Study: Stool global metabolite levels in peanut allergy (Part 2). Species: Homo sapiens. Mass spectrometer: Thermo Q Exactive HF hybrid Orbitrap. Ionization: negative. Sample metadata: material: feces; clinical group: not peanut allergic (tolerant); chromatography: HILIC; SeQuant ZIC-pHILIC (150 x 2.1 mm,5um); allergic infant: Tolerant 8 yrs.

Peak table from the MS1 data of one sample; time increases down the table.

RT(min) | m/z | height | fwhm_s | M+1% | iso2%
11.38 | 183.0295 | 1.3e5 | 21 | - | -
11.38 | 170.0453 | 9.2e4 | 13 | - | -
11.38 | 157.0500 | 7.2e4 | 30 | - | -
11.38 | 130.0866 | 6.6e4 | 19 | - | -
11.38 | 129.0550 | 5.9e4 | 46 | - | -
11.38 | 91.0388 | 5.3e4 | 11 | - | -
11.38 | 123.9013 | 4.3e4 | 21 | - | -
11.38 | 124.0063 | 3.3e4 | 6 | - | -
11.40 | 377.1198 | 5.2e4 | 8 | - | -
11.40 | 118.0499 | 4.9e4 | 16 | - | -
11.40 | 146.0531 | 4.5e4 | 20 | - | -
11.40 | 93.0003 | 3.7e4 | 35 | - | -
11.40 | 253.0386 | 3.4e4 | 35 | - | -
11.42 | 80.0106 | 7.2e4 | 97 | - | -
11.42 | 232.0282 | 5.2e4 | 29 | - | -
11.42 | 189.0530 | 4.7e4 | 17 | - | -
11.42 | 96.9762 | 4.2e4 | 9 | - | -
11.42 | 92.0205 | 4.0e4 | 27 | - | -
11.42 | 134.9604 | 3.4e4 | 23 | - | -
11.42 | 255.0508 | 3.4e4 | 21 | - | -
11.44 | 188.1031 | 2.0e5 | 8 | 8 | -
11.44 | 188.0102 | 1.6e5 | 8 | 9 | -
11.44 | 93.5234 | 6.2e4 | 11 | - | -
11.44 | 118.0501 | 5.5e4 | 11 | - | -
11.44 | 275.1248 | 5.1e4 | 14 | - | -
11.44 | 242.1872 | 5.0e4 | 20 | - | -
11.44 | 171.4987 | 5.0e4 | 9 | - | -
11.44 | 90.0265 | 4.9e4 | 34 | - | -
11.44 | 300.1200 | 4.1e4 | 26 | - | -
11.44 | 72.0204 | 4.0e4 | 11 | - | -
11.44 | 89.0388 | 3.8e4 | 15 | - | -
11.44 | 89.0084 | 3.8e4 | 20 | - | -
11.44 | 285.9890 | 3.7e4 | 21 | - | -
11.44 | 197.0450 | 3.3e4 | 16 | - | -
11.46 | 204.0873 | 1.1e5 | 17 | - | -
11.46 | 344.0054 | 8.8e4 | 14 | - | -
11.46 | 130.0865 | 7.2e4 | 6 | - | -
11.46 | 241.0714 | 4.6e4 | 24 | - | -
11.46 | 270.0289 | 4.3e4 | 21 | - | -
11.46 | 105.9351 | 3.7e4 | 39 | - | -
11.49 | 132.0294 | 9.0e4 | 16 | - | -
11.49 | 234.1689 | 3.4e4 | 19 | - | -
11.51 | 124.0067 | 4.3e4 | 8 | - | -
11.51 | 114.0552 | 4.0e4 | 15 | - | -
11.51 | 155.0707 | 3.6e4 | 20 | - | -
11.51 | 122.9668 | 3.5e4 | 13 | - | -
11.53 | 220.0821 | 8.2e4 | 18 | - | -
11.53 | 101.0234 | 7.0e4 | 14 | - | -
11.53 | 91.0388 | 5.7e4 | 33 | - | -
11.55 | 164.0108 | 6.2e4 | 15 | - | -
11.55 | 166.9568 | 6.1e4 | 76 | - | -
11.57 | 187.0357 | 1.1e5 | 17 | - | -
11.57 | 76.9689 | 8.6e4 | 30 | - | -
11.57 | 96.9763 | 8.2e4 | 9 | - | -
11.57 | 94.9960 | 7.6e4 | 22 | - | -
11.57 | 172.9573 | 7.6e4 | 20 | - | -
11.57 | 178.0716 | 6.5e4 | 13 | - | -
11.57 | 115.0392 | 5.8e4 | 12 | - | -
11.57 | 91.0385 | 4.3e4 | 11 | - | -
11.57 | 332.0834 | 3.7e4 | 14 | - | -
11.57 | 91.0366 | 3.3e4 | 122 | - | -
11.59 | 218.0667 | 2.0e5 | 25 | - | -
11.59 | 95.9791 | 1.4e5 | 28 | - | -
11.59 | 329.0303 | 7.3e4 | 13 | - | -
11.59 | 232.0458 | 6.8e4 | 18 | - | -
11.59 | 156.0659 | 6.8e4 | 43 | - | -
11.59 | 151.0394 | 4.3e4 | 28 | - | -
11.59 | 164.0710 | 3.9e4 | 15 | - | -
11.59 | 239.0770 | 3.3e4 | 16 | - | -
11.61 | 207.0328 | 6.9e4 | 15 | - | -
11.61 | 265.0830 | 4.3e4 | 13 | - | -
11.64 | 94.9625 | 7.9e4 | 18 | - | -
11.64 | 130.0865 | 7.3e4 | 19 | - | -
11.67 | 228.0510 | 9.5e4 | 20 | - | -
11.67 | 144.0661 | 7.2e4 | 8 | - | -
11.67 | 260.0774 | 7.2e4 | 15 | - | -
11.67 | 269.0877 | 7.1e4 | 30 | - | -
11.67 | 186.0250 | 7.0e4 | 9 | - | -
11.67 | 211.0277 | 4.9e4 | 8 | - | -
11.67 | 173.0561 | 4.6e4 | 9 | - | -
11.67 | 129.0913 | 4.4e4 | 16 | - | -
11.67 | 199.1698 | 4.2e4 | 61 | - | -
11.67 | 309.0825 | 4.0e4 | 50 | - | -
11.67 | 353.1089 | 3.6e4 | 12 | - | -
11.67 | 304.1038 | 3.4e4 | 14 | - | -
11.67 | 227.0556 | 3.4e4 | 22 | - | -
11.67 | 103.0584 | 3.3e4 | 14 | - | -
11.70 | 303.0720 | 2.0e5 | 14 | - | -
11.70 | 341.1088 | 1.9e5 | 92 | - | -
11.70 | 143.1071 | 1.6e5 | 286 | - | -
11.70 | 246.0439 | 1.5e5 | 14 | - | -
11.70 | 229.0348 | 1.3e5 | 18 | - | -
11.70 | 115.0755 | 1.2e5 | 47 | - | -
11.70 | 203.0556 | 1.2e5 | 30 | - | -
11.70 | 273.0616 | 1.2e5 | 17 | - | -
11.70 | 219.0507 | 1.1e5 | 41 | - | -
11.70 | 416.1410 | 9.9e4 | 14 | - | -
11.70 | 470.1518 | 8.0e4 | 15 | - | -
11.70 | 220.0457 | 7.1e4 | 12 | - | -
11.70 | 242.0664 | 6.9e4 | 14 | - | -
